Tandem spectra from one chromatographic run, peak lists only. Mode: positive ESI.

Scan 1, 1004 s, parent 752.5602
m/z 81.0704|130, 95.0859|144, 121.1017|106, 184.0740|999, 203.1798|97, 294.3154|141, 361.2737|600, 392.2921|360, 611.5378|150, 752.5551|615.

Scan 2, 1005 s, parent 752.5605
m/z 81.0706|102, 95.0861|169, 119.0859|121, 184.0737|999, 203.1805|110, 294.3166|114, 361.2742|624, 392.2919|387, 611.5402|154, 752.5553|672.

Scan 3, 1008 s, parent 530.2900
m/z 103.0394|108, 236.1497|101, 389.2680|426, 500.2183|199, 515.2450|999.

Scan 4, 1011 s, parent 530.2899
m/z 103.0400|97, 389.2683|340, 500.2233|163, 515.2449|999.

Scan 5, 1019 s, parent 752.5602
m/z 81.0707|146, 95.0862|225, 107.0862|133, 119.0854|178, 184.0738|999, 294.3153|190, 361.2739|869, 392.2927|515, 611.5379|177, 752.5559|775.

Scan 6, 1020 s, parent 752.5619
m/z 81.0705|137, 95.0862|186, 119.0859|167, 184.0734|999, 203.1790|155, 294.3156|175, 361.2737|840, 392.2921|522, 611.5388|197, 752.5549|856.

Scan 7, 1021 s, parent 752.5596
m/z 81.0704|159, 91.0545|163, 95.0861|206, 119.0859|195, 184.0735|999, 294.3152|162, 361.2740|847, 392.2923|511, 611.5394|187, 752.5562|818.

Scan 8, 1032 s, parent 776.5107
m/z 86.0976|47, 137.0600|201, 184.0739|999, 196.0745|165, 249.1854|161, 277.1805|592, 341.3037|81, 518.4916|61, 773.6204|54, 776.5072|386.

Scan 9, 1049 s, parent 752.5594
m/z 91.0546|184, 95.0860|230, 119.0857|206, 133.1017|161, 184.0733|787, 294.3148|219, 361.2730|999, 392.2914|599, 611.5355|244, 752.5541|948.

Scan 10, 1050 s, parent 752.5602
m/z 91.0550|173, 95.0861|218, 121.1015|167, 184.0736|745, 203.1800|169, 294.3157|207, 361.2736|999, 392.2924|645, 611.5396|218, 752.5558|977.

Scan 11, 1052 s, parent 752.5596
m/z 81.0703|221, 93.0703|245, 95.0862|321, 119.0857|275, 184.0737|878, 294.3159|271, 361.2731|999, 392.2925|605, 611.5377|220, 752.5560|818.

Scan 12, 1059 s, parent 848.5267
m/z 111.0443|50, 137.0600|235, 184.0737|689, 277.2166|203, 305.2114|999, 379.2480|53, 645.5073|131, 663.5168|84, 830.5146|151, 848.5248|484.

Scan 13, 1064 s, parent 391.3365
m/z 81.0707|120, 95.0859|99, 107.0862|76, 123.1170|64, 157.1014|901, 159.1171|280, 211.1481|44, 391.3346|999.

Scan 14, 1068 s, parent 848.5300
m/z 104.1072|50, 184.0737|705, 277.2168|192, 305.2113|999, 379.2468|55, 645.5092|135, 663.5166|115, 830.5141|142, 848.5245|591.

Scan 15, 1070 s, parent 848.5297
m/z 86.0979|50, 184.0738|999, 259.2071|93, 305.2115|819, 645.5056|160, 848.5247|502.

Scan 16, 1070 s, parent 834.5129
m/z 86.0974|39, 184.0736|999, 249.1848|74, 277.1798|414, 617.4748|62, 802.4836|49, 834.5092|220.

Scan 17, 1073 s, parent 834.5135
m/z 137.0602|132, 184.0737|999, 249.1850|101, 277.1804|590, 617.4772|71, 649.5029|70, 802.4820|62, 834.5090|253.

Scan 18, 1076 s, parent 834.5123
m/z 137.0598|223, 184.0735|999, 231.1738|99, 249.1845|169, 277.1794|961, 341.3055|59, 617.4770|118, 649.5034|108, 802.4831|85, 834.5088|408.

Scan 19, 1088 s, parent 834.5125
m/z 137.0598|224, 184.0734|653, 231.1747|88, 249.1852|176, 277.1798|999, 364.2123|62, 617.4772|124, 649.5021|108, 802.4850|110, 834.5085|408.

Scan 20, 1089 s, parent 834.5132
m/z 137.0598|204, 184.0732|704, 231.1740|108, 249.1849|188, 277.1797|999, 341.3056|70, 617.4767|135, 649.5005|135, 802.4830|99, 834.5079|489.

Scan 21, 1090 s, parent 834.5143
m/z 137.0599|216, 184.0732|753, 231.1742|105, 249.1846|189, 277.1796|999, 341.3056|61, 617.4766|132, 649.5013|111, 802.4833|109, 834.5101|447.

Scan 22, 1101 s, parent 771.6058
m/z 86.0969|44, 125.0000|36, 184.0733|999, 185.0765|108, 769.5893|111.

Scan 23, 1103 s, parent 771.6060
m/z 86.0968|45, 125.0002|38, 184.0733|999, 185.0767|108, 769.5889|107.

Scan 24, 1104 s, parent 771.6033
m/z 86.0969|44, 124.9998|42, 184.0733|999, 185.0765|113, 769.5892|102.

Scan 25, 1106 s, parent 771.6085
m/z 86.0970|45, 124.9999|35, 184.0735|999, 185.0766|110, 769.5906|108.

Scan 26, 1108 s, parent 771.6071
m/z 86.0969|42, 124.9998|38, 184.0733|999, 185.0764|111, 769.5895|101.

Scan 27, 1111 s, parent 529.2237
m/z 91.0553|54, 103.0397|159, 389.2687|561, 456.2324|187, 529.2222|999.

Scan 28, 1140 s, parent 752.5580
m/z 91.0548|173, 95.0857|221, 119.0860|206, 121.1014|181, 184.0735|521, 294.3150|197, 361.2741|999, 392.2924|573, 611.5378|220, 752.5558|879.

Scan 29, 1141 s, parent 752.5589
m/z 91.0548|249, 93.0701|233, 95.0861|258, 119.0858|225, 121.1014|203, 184.0734|616, 294.3156|259, 361.2737|999, 392.2919|535, 752.5557|756.

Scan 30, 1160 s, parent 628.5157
m/z 81.0704|55, 85.0289|593, 145.0501|198, 628.5135|999.

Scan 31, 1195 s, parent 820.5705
m/z 104.1072|430, 132.1021|135, 184.0732|999, 817.5961|42, 818.5999|66, 820.5693|361.

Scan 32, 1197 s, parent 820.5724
m/z 104.1072|657, 132.1021|217, 184.0734|999, 818.6002|74, 820.5696|579.

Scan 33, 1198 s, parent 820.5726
m/z 104.1073|750, 132.1020|244, 184.0733|999, 818.6021|71, 820.5700|663.

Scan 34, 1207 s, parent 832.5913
m/z 104.1071|352, 132.1018|200, 184.0734|999, 220.0371|63, 706.4880|40, 832.5896|593.

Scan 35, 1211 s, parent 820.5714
m/z 104.1073|999, 132.1023|312, 184.0734|827, 818.6022|59, 820.5707|969.

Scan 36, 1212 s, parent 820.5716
m/z 104.1073|999, 132.1021|311, 184.0731|795, 305.2111|36, 817.5990|60, 818.5991|70, 820.5690|921.

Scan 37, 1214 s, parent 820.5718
m/z 104.1068|999, 132.1015|312, 184.0725|822, 305.2093|30, 820.5676|958.

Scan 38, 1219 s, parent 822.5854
m/z 104.1072|999, 132.1021|330, 184.0734|535, 820.5695|429, 822.5839|671.

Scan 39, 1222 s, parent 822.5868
m/z 86.0966|47, 104.1070|999, 132.1018|314, 178.1071|60, 184.0730|308, 820.5692|235, 822.5845|839.

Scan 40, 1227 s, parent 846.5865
m/z 104.1070|961, 132.1019|310, 184.0732|51, 846.5838|999.

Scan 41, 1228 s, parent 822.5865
m/z 104.1070|908, 132.1019|293, 178.1072|49, 184.0731|196, 820.5684|34, 822.5845|999.

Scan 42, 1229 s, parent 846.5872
m/z 104.1072|975, 132.1021|320, 178.1078|52, 846.5849|999.

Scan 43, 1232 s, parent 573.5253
m/z 85.1012|49, 123.0811|79, 179.1431|692, 277.1798|102, 573.5234|999.

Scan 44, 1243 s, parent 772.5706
m/z 104.1073|999, 132.1021|312, 184.0734|451, 770.6035|52, 772.5697|732.

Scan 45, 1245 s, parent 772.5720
m/z 104.1072|999, 132.1021|299, 184.0731|411, 770.6013|41, 772.5693|701.

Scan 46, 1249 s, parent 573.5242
m/z 81.0701|36, 107.0856|41, 123.0807|146, 179.1429|606, 573.5220|999.

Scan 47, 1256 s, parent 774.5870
m/z 86.0966|45, 104.1071|999, 132.1019|362, 178.1071|77, 772.5701|299, 774.5849|576.

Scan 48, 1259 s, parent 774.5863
m/z 86.0967|35, 104.1072|999, 132.1021|342, 178.1070|59, 772.5706|288, 774.5848|778.

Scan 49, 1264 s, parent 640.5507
m/z 81.0704|88, 85.0288|999, 95.0859|138, 109.1016|94, 118.0866|91, 144.1022|107, 177.1640|136, 297.2061|146, 638.5349|241, 640.5488|962.

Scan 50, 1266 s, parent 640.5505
m/z 85.0288|992, 95.0861|115, 109.1022|69, 118.0866|77, 144.1022|84, 177.1641|100, 195.1745|115, 297.2063|142, 638.5344|154, 640.5486|999.

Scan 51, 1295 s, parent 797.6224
m/z 104.1073|999, 132.1020|344, 184.0734|379.

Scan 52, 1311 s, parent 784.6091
m/z 86.0969|53, 184.0738|999, 236.1500|164, 784.6046|515.

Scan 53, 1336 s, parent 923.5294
m/z 565.2021|49, 583.2107|91, 593.1959|102, 625.2222|758, 643.2319|275, 903.5189|67, 921.5278|999.

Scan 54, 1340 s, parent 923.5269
m/z 565.2021|54, 583.2107|78, 593.1967|103, 625.2222|666, 627.2197|287, 643.2316|276, 645.2322|125, 903.5181|74, 921.5286|999.

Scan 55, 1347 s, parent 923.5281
m/z 565.2018|49, 583.2111|79, 593.1953|110, 625.2215|663, 643.2319|265, 903.5193|71, 921.5281|999.

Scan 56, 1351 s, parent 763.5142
m/z 101.0714|999, 184.0739|554, 236.1494|45.

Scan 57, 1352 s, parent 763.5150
m/z 101.0714|999, 184.0737|603, 236.1511|51, 760.6024|69.

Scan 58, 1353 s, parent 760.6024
m/z 101.0714|730, 124.9999|31, 184.0737|999, 236.1496|203, 758.5906|180, 760.6031|432.

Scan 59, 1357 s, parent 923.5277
m/z 565.1992|42, 593.1939|89, 625.2215|579, 643.2321|260, 645.2289|99, 903.5174|67, 921.5283|999.

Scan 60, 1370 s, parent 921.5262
m/z 580.2654|66, 583.2102|76, 593.1963|93, 607.2546|40, 625.2228|584, 640.2849|65, 643.2317|233, 918.5811|485, 921.5295|999.

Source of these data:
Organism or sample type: Orbicella faveolata
Mass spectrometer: impact II
Preparation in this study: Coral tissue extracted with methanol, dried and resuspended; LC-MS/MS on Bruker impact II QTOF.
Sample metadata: treatment: amoxicillin and epoxy; material: coral tissue extract; time: Summer; setting: ECA
Title: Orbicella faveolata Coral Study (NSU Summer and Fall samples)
